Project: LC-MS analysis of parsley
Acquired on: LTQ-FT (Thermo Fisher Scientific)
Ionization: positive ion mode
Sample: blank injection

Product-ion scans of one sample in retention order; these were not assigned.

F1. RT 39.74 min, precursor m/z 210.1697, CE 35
164.0334; 16 / 167.9732; 27 / 168.8837; 35 / 182.1659; 6 / 186.7924; 6 / 192.2281; 28 / 193.1320; 100

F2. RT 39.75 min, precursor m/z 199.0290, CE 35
66.8991; 18 / 69.0280; 42 / 71.0229; 8 / 72.0391; 14 / 78.9364; 14 / 80.9311; 46 / 83.9797; 8 / 86.0132; 13 / 93.0213; 42 / 95.0266; 43 / 97.0129; 77 / 97.9762; 7 / 100.0402; 31 / 106.9682; 58 / 109.0332; 8 / 110.0168; 12 / 111.0431; 68 / 113.9280; 22 / 121.0635; 51 / 123.0387; 8 / 125.0498; 19 / 128.0403; 20 / 135.0497; 10 / 139.1062; 13 / 157.8702; 100 / 163.1630; 26 / 180.2189; 16 / 181.1185; 45

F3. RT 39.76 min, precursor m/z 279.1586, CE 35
148.9417; 24 / 204.9318; 100 / 261.1306; 8

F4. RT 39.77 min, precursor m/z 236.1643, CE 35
151.1214; 8 / 165.9483; 100

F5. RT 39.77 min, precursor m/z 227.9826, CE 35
186.9821; 100 / 191.1261; 4 / 209.0592; 7 / 210.0414; 16

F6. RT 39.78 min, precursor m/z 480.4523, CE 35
265.9676; 19 / 319.0412; 13 / 329.8862; 94 / 356.1462; 27 / 357.7773; 22 / 382.1996; 44 / 383.3717; 13 / 406.6593; 17 / 423.9780; 17 / 435.1150; 8 / 439.0654; 100 / 445.2119; 19 / 462.0721; 98

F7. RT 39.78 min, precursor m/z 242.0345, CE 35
81.0740; 5 / 110.9265; 4 / 130.0670; 10 / 134.8882; 5 / 137.1450; 5 / 139.0458; 5 / 145.1043; 8 / 153.1309; 5 / 156.9448; 10 / 164.8837; 6 / 184.0267; 5 / 185.0624; 5 / 198.2040; 4 / 200.9847; 100 / 205.1947; 9 / 205.9939; 7 / 218.9216; 5 / 221.1311; 12 / 223.0385; 35 / 224.1652; 54 / 225.0194; 4

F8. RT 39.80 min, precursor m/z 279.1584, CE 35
148.9642; 29 / 167.0342; 4 / 204.8868; 100 / 261.2081; 8

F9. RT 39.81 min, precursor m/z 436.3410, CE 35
391.1708; 100 / 418.1744; 4

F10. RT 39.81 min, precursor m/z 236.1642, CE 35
151.0384; 8 / 166.0528; 100

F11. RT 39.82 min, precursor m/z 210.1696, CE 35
133.9770; 4 / 154.0579; 9 / 167.9099; 18 / 168.9220; 25 / 188.8956; 4 / 192.0036; 23 / 193.0723; 100 / 197.8284; 4

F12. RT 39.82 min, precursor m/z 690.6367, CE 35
334.3873; 17 / 432.8854; 10 / 575.7296; 32 / 620.8712; 16 / 627.9805; 47 / 644.4482; 25 / 654.0648; 13 / 667.2355; 35 / 682.0944; 100

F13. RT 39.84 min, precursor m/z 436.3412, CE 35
391.0438; 100

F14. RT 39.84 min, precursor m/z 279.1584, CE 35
148.9675; 41 / 167.0252; 4 / 204.9861; 100 / 261.0504; 7

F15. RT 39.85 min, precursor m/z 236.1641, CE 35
150.9989; 9 / 166.0367; 100

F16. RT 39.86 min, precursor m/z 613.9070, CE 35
282.7737; 62 / 372.0047; 88 / 399.1710; 42 / 484.1871; 66 / 518.8534; 99 / 540.2979; 100 / 551.0287; 49

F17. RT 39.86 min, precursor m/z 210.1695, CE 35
163.9764; 14 / 168.8344; 20 / 191.9917; 18 / 193.0723; 100

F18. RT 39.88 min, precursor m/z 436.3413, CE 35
390.4789; 14 / 391.0910; 100

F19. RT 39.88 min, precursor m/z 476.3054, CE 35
459.2084; 100

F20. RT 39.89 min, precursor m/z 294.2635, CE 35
248.9507; 100 / 276.2170; 7

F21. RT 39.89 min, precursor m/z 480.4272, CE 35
303.7808; 14 / 381.1567; 13 / 418.0637; 20 / 420.2939; 15 / 423.0512; 14 / 424.6703; 26 / 433.0367; 100 / 433.8650; 80 / 435.0042; 24 / 441.2132; 24 / 443.8224; 35 / 449.2932; 23 / 454.8812; 28 / 461.8800; 36 / 462.7882; 26 / 463.4135; 43

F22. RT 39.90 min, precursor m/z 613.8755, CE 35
356.1505; 24 / 357.0253; 75 / 358.2023; 27 / 515.2403; 100 / 568.0811; 44 / 577.8967; 31 / 579.3837; 25

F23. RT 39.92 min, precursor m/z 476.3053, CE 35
459.2964; 100

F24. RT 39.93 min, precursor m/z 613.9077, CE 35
356.9963; 20 / 414.1900; 20 / 453.8129; 52 / 509.7161; 21 / 517.9362; 16 / 528.3664; 38 / 560.2139; 34 / 577.2498; 29 / 585.9583; 32 / 596.0062; 100

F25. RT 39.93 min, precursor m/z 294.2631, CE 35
231.0785; 6 / 249.0317; 100 / 276.1339; 8

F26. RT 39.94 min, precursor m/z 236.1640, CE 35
166.9965; 9 / 167.9818; 7 / 193.0705; 100 / 197.0571; 4 / 207.1594; 6 / 220.0635; 8

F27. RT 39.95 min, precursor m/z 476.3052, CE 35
459.2169; 100

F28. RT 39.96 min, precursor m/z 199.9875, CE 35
158.8370; 100 / 182.1495; 5 / 183.0339; 4

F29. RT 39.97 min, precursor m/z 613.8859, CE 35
356.2114; 11 / 369.6772; 21 / 467.0911; 17 / 535.3678; 10 / 549.8748; 11 / 554.6338; 8 / 567.1922; 100 / 567.9806; 9 / 572.9957; 9 / 588.9744; 21 / 594.9184; 28 / 596.2158; 57

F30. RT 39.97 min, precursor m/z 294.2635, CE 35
249.0160; 100 / 276.1959; 6

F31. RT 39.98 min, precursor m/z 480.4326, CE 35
195.0318; 31 / 239.1041; 22 / 255.0451; 12 / 297.1867; 6 / 339.9808; 11 / 349.3222; 16 / 378.2326; 7 / 392.2903; 23 / 393.1013; 10 / 399.2885; 5 / 406.6526; 16 / 421.1468; 8 / 434.4315; 23 / 435.6697; 19 / 438.9116; 18 / 444.3234; 20 / 445.1388; 11 / 462.0541; 100 / 463.1090; 23 / 464.3228; 12

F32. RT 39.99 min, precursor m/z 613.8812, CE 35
296.8915; 79 / 347.2566; 97 / 356.2567; 59 / 385.2135; 19 / 413.3043; 37 / 503.2313; 79 / 516.1593; 29 / 525.3353; 56 / 568.1351; 57 / 595.3835; 100 / 596.4998; 29

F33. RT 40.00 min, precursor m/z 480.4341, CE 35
203.9801; 8 / 253.0928; 14 / 282.1648; 9 / 297.0649; 18 / 318.0156; 27 / 321.3269; 8 / 343.0008; 14 / 367.9699; 12 / 379.1209; 10 / 383.4202; 21 / 391.3505; 14 / 393.3071; 9 / 425.1451; 8 / 438.8671; 37 / 443.9697; 19 / 444.7219; 14 / 459.6620; 40 / 462.0832; 100

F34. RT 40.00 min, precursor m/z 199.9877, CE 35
158.9124; 100 / 182.0501; 5 / 183.0958; 6

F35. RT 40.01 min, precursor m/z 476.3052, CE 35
460.2011; 100

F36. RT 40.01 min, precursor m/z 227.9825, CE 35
169.0628; 5 / 169.9588; 4 / 186.9594; 100 / 209.1460; 11 / 210.0369; 11

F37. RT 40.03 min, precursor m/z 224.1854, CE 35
182.9340; 90 / 192.9226; 6 / 207.0945; 100 / 208.0036; 10

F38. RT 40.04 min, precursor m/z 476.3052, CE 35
460.1826; 100

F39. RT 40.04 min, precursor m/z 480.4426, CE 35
153.1198; 32 / 237.1711; 88 / 243.2492; 94 / 310.0874; 44 / 319.2296; 64 / 347.9518; 30 / 380.7517; 35 / 415.9908; 100 / 422.1430; 60 / 423.3651; 76 / 433.8562; 41 / 434.6804; 90 / 436.1139; 16 / 437.2335; 26 / 438.7654; 39 / 440.1051; 51 / 443.9194; 67 / 445.2428; 37 / 455.7163; 66 / 463.4975; 81

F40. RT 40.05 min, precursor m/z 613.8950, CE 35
356.1960; 95 / 374.0755; 99 / 413.4995; 50 / 444.1046; 52 / 498.5599; 81 / 550.9440; 56 / 570.2430; 43 / 578.2976; 52 / 579.8495; 100

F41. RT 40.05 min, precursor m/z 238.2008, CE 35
167.0588; 11 / 168.0751; 17 / 175.0098; 4 / 193.0949; 100 / 207.1277; 9 / 220.0947; 13

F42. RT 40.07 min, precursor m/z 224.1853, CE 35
178.0824; 5 / 182.8824; 69 / 200.8435; 4 / 207.0571; 100 / 208.1196; 12

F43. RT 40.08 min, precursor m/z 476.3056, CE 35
459.1560; 6 / 460.3166; 100

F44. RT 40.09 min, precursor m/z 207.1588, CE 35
89.0155; 25 / 133.0642; 51 / 145.0531; 34 / 151.0737; 100 / 166.0309; 6 / 189.0352; 9

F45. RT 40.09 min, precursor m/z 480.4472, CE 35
256.3135; 14 / 310.2998; 8 / 350.0934; 9 / 384.0288; 9 / 391.9420; 8 / 403.2354; 13 / 412.2185; 10 / 415.0179; 56 / 417.0525; 42 / 419.5109; 11 / 421.0175; 10 / 434.0973; 36 / 438.8053; 48 / 444.9420; 51 / 445.8257; 37 / 449.3989; 65 / 461.9531; 100 / 462.9994; 57

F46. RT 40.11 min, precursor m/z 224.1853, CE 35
182.8566; 74 / 207.0068; 100 / 208.1087; 10

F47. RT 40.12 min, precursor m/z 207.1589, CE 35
88.9628; 24 / 132.9596; 42 / 145.0480; 31 / 150.9910; 100 / 189.1396; 12

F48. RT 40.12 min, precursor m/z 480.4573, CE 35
287.1302; 13 / 345.3365; 27 / 348.2249; 15 / 371.0299; 27 / 420.4126; 21 / 434.9815; 54 / 437.3293; 13 / 438.4802; 19 / 439.4782; 23 / 462.4018; 100

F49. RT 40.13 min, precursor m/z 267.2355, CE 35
95.0178; 5 / 97.0111; 13 / 99.0425; 6 / 109.0583; 16 / 111.0014; 11 / 133.1167; 5 / 149.0920; 13 / 167.1417; 9 / 169.0515; 4 / 179.0227; 6 / 185.2214; 5 / 196.9797; 7 / 209.0190; 45 / 211.0096; 18 / 221.2323; 7 / 224.9962; 10 / 226.0391; 4 / 231.1427; 15 / 235.1125; 32 / 249.1829; 100 / 250.2692; 27 / 251.0834; 4 / 252.1060; 7

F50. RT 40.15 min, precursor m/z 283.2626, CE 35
80.9564; 6 / 95.0679; 18 / 109.0040; 9 / 121.0367; 9 / 123.1297; 7 / 135.0102; 20 / 137.0190; 4 / 149.1218; 12 / 163.0465; 9 / 165.1372; 5 / 177.1529; 9 / 191.0615; 5 / 213.0308; 9 / 241.2848; 14 / 247.2048; 42 / 265.1798; 100

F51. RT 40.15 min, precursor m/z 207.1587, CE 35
88.9622; 24 / 132.9326; 55 / 145.1128; 36 / 151.0086; 100 / 189.1331; 9
